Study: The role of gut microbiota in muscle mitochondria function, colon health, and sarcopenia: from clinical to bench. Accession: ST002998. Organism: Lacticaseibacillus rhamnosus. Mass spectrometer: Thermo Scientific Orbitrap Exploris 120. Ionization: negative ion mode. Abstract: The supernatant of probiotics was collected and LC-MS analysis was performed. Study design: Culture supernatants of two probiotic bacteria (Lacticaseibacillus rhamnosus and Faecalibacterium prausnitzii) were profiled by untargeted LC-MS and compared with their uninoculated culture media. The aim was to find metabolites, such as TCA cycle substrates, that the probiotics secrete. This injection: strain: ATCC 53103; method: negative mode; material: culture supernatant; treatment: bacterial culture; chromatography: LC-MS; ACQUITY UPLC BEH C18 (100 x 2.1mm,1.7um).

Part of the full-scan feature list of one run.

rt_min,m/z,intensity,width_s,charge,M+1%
5.25,190.0,1.1e6,20,-,-
5.25,372.0,2.9e5,15,-,-
5.25,233.1,9.2e4,17,-,-
5.25,235.9,8.3e4,18,-,-
5.25,502.9,7.6e4,13,1,32
5.25,156.0,7.2e4,18,-,-
5.25,148.0,2.8e4,18,-,-
5.25,259.9,2.7e4,17,-,-
5.25,239.0,2.7e4,26,-,-
5.25,271.2,2.0e4,9,-,-
5.25,320.9,1.9e4,8,-,-
5.27,272.9,5.0e4,19,-,-
5.27,83.0,3.5e4,12,-,-
5.27,323.0,3.3e4,9,-,-
5.27,200.0,3.3e4,15,-,-
5.27,204.1,3.3e4,17,-,-
5.27,346.0,2.7e4,8,-,-
5.27,417.0,2.4e4,10,-,-
5.27,438.9,2.3e4,19,-,-
5.27,455.1,1.5e4,11,-,-
5.28,201.0,1.1e5,37,-,-
5.28,344.2,5.0e4,5,-,-
5.28,450.0,2.5e4,10,-,-
5.28,225.1,2.0e4,4,-,-
5.28,219.1,1.9e4,19,-,-
5.29,237.0,2.0e5,23,-,-
5.29,319.1,7.0e4,16,-,-
5.29,165.0,6.3e4,5,-,-
5.29,360.9,3.9e4,10,-,-
5.29,305.0,3.1e4,5,-,-
5.29,244.1,2.0e4,16,-,-
5.30,188.1,8.3e4,24,-,-
5.30,298.9,5.5e4,16,-,-
5.30,415.0,5.4e4,9,-,-
5.30,278.1,5.1e4,19,-,-
5.30,480.8,3.5e4,14,-,-
5.30,342.9,1.8e4,12,-,-
5.30,242.1,1.4e4,13,-,-
5.31,173.1,5.3e5,17,-,-
5.31,132.0,5.1e5,24,-,-
5.31,283.3,2.0e5,5,-,-
5.31,211.1,6.5e4,18,-,-
5.31,200.1,2.2e4,10,-,-
5.31,396.0,1.4e4,12,-,-
5.32,176.1,2.9e5,22,-,-
5.32,283.0,9.4e4,22,-,-
5.32,256.2,7.9e4,7,-,-
5.32,156.1,6.6e4,34,-,-
5.32,405.1,3.4e4,5,-,-
5.32,317.1,2.2e4,6,-,-
5.33,266.1,7.9e4,14,-,-
5.33,221.1,7.2e4,12,-,-
5.33,338.9,6.6e4,23,-,-
5.33,406.9,3.0e4,15,-,-
5.33,359.0,2.8e4,4,-,-
5.33,252.1,2.1e4,15,-,-
5.33,245.1,1.9e4,11,-,-
5.35,146.0,4.2e5,26,-,-
5.35,315.0,1.6e5,14,-,-
5.35,104.0,1.1e5,29,-,-
5.35,289.0,8.5e4,20,-,-
5.35,305.0,4.8e4,4,-,-
5.35,348.9,4.5e4,19,-,-
5.35,361.0,4.2e4,10,-,-
5.35,174.1,4.0e4,14,-,-
5.35,212.1,3.1e4,14,-,-
5.35,168.1,2.3e4,13,-,-
5.35,462.8,1.8e4,6,-,-
5.35,232.1,1.8e4,14,-,-
5.35,474.1,1.7e4,8,-,-
5.35,238.1,1.6e4,8,-,-
5.36,309.2,1.7e5,35,-,-
5.36,236.1,5.8e4,25,-,-
5.36,273.2,2.4e4,6,-,-
5.36,417.2,1.9e4,11,-,-
5.36,467.1,1.9e4,16,-,-
5.36,248.1,1.7e4,10,-,-
5.37,222.1,4.5e4,21,-,-
5.37,290.1,3.2e4,10,-,-
5.37,389.2,2.4e4,12,-,-
5.37,325.1,2.0e4,8,-,-
5.37,419.1,2.0e4,11,-,-
5.37,225.1,2.0e4,5,-,-
5.37,342.1,2.0e4,11,-,-
5.37,397.0,1.8e4,11,-,-
5.37,239.9,1.6e4,14,-,-
5.38,174.0,1.3e5,29,-,-
5.38,232.9,1.2e5,20,-,-
5.38,365.0,4.0e4,16,-,-
5.39,344.2,2.6e4,5,-,-
5.39,346.1,1.5e4,11,-,-
5.39,402.9,1.2e4,14,-,-
5.39,400.9,1.0e4,25,-,-
5.40,155.0,3.7e5,36,-,-
5.40,293.2,1.8e5,30,-,-
5.40,301.0,9.6e4,28,-,-
5.40,165.0,5.7e4,14,-,-
5.40,387.0,2.5e4,16,-,-
5.40,642.1,1.7e4,3,-,-
5.40,229.1,1.2e4,11,-,-
5.42,283.3,2.0e5,11,-,-
5.42,292.1,1.5e5,10,-,-
5.42,271.0,1.4e5,21,1,12
5.42,327.2,1.2e5,26,-,-
5.42,326.1,1.1e5,26,-,-
5.42,361.0,4.3e4,9,-,-
5.42,257.0,3.2e4,18,-,-
5.42,223.0,2.7e4,15,-,-
5.42,396.1,1.9e4,9,-,-
5.42,325.2,1.9e4,5,-,-
5.42,279.2,1.5e4,14,-,-
5.42,464.9,1.2e4,4,-,-
5.43,208.9,6.3e4,18,-,-
5.43,335.2,5.5e4,8,-,-
5.43,442.9,4.0e4,20,-,-
5.43,127.0,2.2e4,7,-,-
5.43,196.1,2.0e4,12,-,-
5.43,447.0,1.2e4,11,-,-
5.43,354.9,1.0e4,10,-,-
5.43,495.0,9.8e3,4,-,-
5.44,270.0,4.0e4,24,-,-
5.44,240.9,3.4e4,14,-,-
5.44,345.0,3.0e4,11,-,-
5.44,212.1,2.6e4,5,-,-
5.44,282.1,1.9e4,18,-,-
5.44,360.0,1.6e4,5,-,-
5.44,501.9,1.4e4,16,-,-
5.45,256.2,6.7e4,4,-,-
5.45,641.1,4.2e4,4,-,-
5.45,300.0,3.0e4,18,-,-
5.45,290.1,2.0e4,6,-,-
5.45,225.1,1.7e4,4,-,-
5.45,683.0,1.2e4,7,-,-
5.45,301.2,1.2e4,6,-,-
5.46,336.9,3.5e5,25,1,25
5.46,237.0,1.2e5,8,-,-
5.46,243.1,1.9e4,11,-,-
5.47,374.1,2.1e4,13,-,-
5.47,359.0,1.3e4,10,-,-
5.47,403.9,1.2e4,9,-,-
5.49,138.0,2.8e4,32,-,-
5.49,127.0,2.4e4,5,-,-
5.49,604.9,1.9e4,12,-,-
5.49,642.1,1.4e4,14,-,-
5.49,361.9,8.3e3,7,-,-
5.50,197.0,1.5e5,27,-,-
5.50,335.9,9.5e4,18,-,-
5.50,286.0,1.3e4,10,-,-
5.50,282.1,1.2e4,20,-,-
5.50,458.8,9.2e3,12,-,-
5.50,483.9,7.6e3,5,-,-
5.50,353.0,7.0e3,6,-,-
5.51,456.9,2.8e4,11,-,-
5.51,210.1,2.5e4,11,-,-
5.51,225.1,1.9e4,4,-,-
5.51,523.9,1.7e4,9,-,-
5.51,516.9,1.5e4,18,-,-
5.51,411.0,1.3e4,14,-,-
5.52,256.2,5.9e4,6,-,-
5.52,237.9,2.6e4,12,-,-
5.52,302.0,1.9e4,18,-,-
5.52,298.2,1.1e4,14,-,-
5.52,542.8,1.0e4,17,-,-
5.52,464.9,6.1e3,9,-,-
5.54,418.9,1.2e5,29,1,27
5.54,440.9,6.8e4,27,-,-
5.54,361.0,3.2e4,9,-,-
5.54,127.0,2.5e4,6,-,-
5.54,381.9,2.1e4,18,-,-
5.54,422.9,2.0e4,10,-,-
5.54,439.9,1.8e4,3,-,-
5.54,389.3,1.8e4,13,-,-
5.54,614.9,7.5e3,3,-,-
5.55,283.3,1.8e5,11,-,-
5.55,522.9,5.0e4,14,-,-
5.55,500.9,3.3e4,13,-,-
5.55,329.0,3.1e4,12,-,-
5.55,417.9,2.8e4,26,-,-
5.55,227.2,2.1e4,6,-,-
5.55,325.2,2.0e4,6,-,-
5.55,231.1,1.3e4,23,-,-
5.56,225.1,1.8e4,13,-,-
5.56,408.1,1.4e4,9,-,-
5.56,396.1,1.2e4,3,-,-
5.56,478.9,1.1e4,26,-,-
5.56,605.8,7.7e3,21,-,-
5.56,254.1,6.5e3,12,-,-
5.57,201.0,1.7e4,6,-,-
5.59,106.0,1.2e5,6,1,8
5.59,83.0,6.7e4,8,-,-
5.59,253.2,1.7e4,13,-,-
5.59,339.2,9.2e3,6,-,-
5.60,262.1,7.1e3,6,-,-
5.61,389.3,2.1e4,5,-,-
5.61,491.0,6.7e3,20,-,-
5.62,281.2,4.8e4,5,-,-
5.62,483.1,1.1e4,6,-,-
5.62,203.1,1.1e4,3,-,-
5.62,270.2,8.4e3,5,-,-
5.62,643.0,7.6e3,16,-,-
5.64,325.2,1.3e4,5,-,-
5.64,683.1,9.9e3,14,-,-
5.64,704.8,6.3e3,16,-,-
5.64,499.9,5.6e3,6,-,-
5.66,620.9,9.1e3,13,-,-
5.66,396.1,8.3e3,5,-,-
5.66,242.1,7.9e3,16,-,-
5.66,270.2,7.8e3,7,-,-
5.66,232.1,6.1e3,13,-,-
5.66,486.9,4.7e3,5,-,-
5.67,646.8,5.6e3,15,-,-
5.67,251.1,3.5e3,5,-,-
5.69,203.1,1.5e4,4,-,-
5.69,374.1,1.4e4,9,-,-
5.69,279.2,1.0e4,5,-,-
5.69,464.9,5.7e3,13,-,-
5.70,641.1,3.2e4,5,-,-
5.70,240.1,2.0e4,7,-,-
5.70,402.9,7.7e3,18,-,-
5.70,415.3,5.3e3,7,-,-
5.71,420.9,2.0e4,10,-,-
5.71,540.8,1.5e4,20,-,-
5.71,622.8,1.4e4,10,-,-
5.71,299.2,9.2e3,9,-,-
5.71,624.8,8.2e3,8,-,-
5.71,457.9,7.7e3,16,-,-
5.71,543.9,6.5e3,18,-,-
5.71,391.3,6.1e3,7,-,-
5.73,325.2,1.3e4,9,-,-
5.73,586.9,6.1e3,19,-,-
5.73,922.8,4.3e3,8,-,-
5.74,603.9,3.6e3,6,-,-
5.75,281.2,4.9e4,11,-,-
5.75,227.2,2.3e4,9,-,-
5.75,203.1,1.6e4,6,-,-
5.75,642.1,1.3e4,8,-,-
5.75,583.8,8.7e3,4,-,-
5.75,616.8,4.9e3,6,-,-
5.77,576.9,4.5e3,6,-,-
5.77,748.8,4.2e3,8,-,-
5.78,283.3,1.7e5,6,-,-
5.78,585.9,5.2e3,9,-,-
5.78,526.9,4.6e3,8,-,-
5.79,455.9,7.8e3,13,-,-
5.79,229.1,5.1e3,10,-,-
5.81,502.9,5.1e3,15,-,-
5.81,352.9,4.9e3,11,-,-
5.82,240.1,1.2e4,10,-,-
5.82,587.9,5.0e3,6,-,-
5.83,384.9,7.2e3,13,-,-
5.83,546.9,5.7e3,7,-,-
5.85,269.2,4.0e4,9,-,-
5.85,224.2,1.8e4,5,-,-
5.85,260.1,8.7e3,18,-,-
5.87,345.9,5.2e3,6,-,-
5.89,479.9,7.1e3,21,-,-
5.89,485.9,7.0e3,25,-,-
5.89,375.0,4.6e3,6,-,-
5.91,207.1,3.0e4,25,-,-
5.92,255.2,3.8e5,4,-,-
5.92,281.2,5.4e4,3,-,-
5.92,683.1,2.1e4,12,-,-
5.92,240.1,1.8e4,4,-,-
5.92,325.2,1.3e4,7,-,-
5.92,372.2,7.1e3,10,-,-
5.92,692.8,4.3e3,9,-,-
5.94,404.0,5.0e3,6,-,-
5.96,293.2,1.3e5,4,-,-
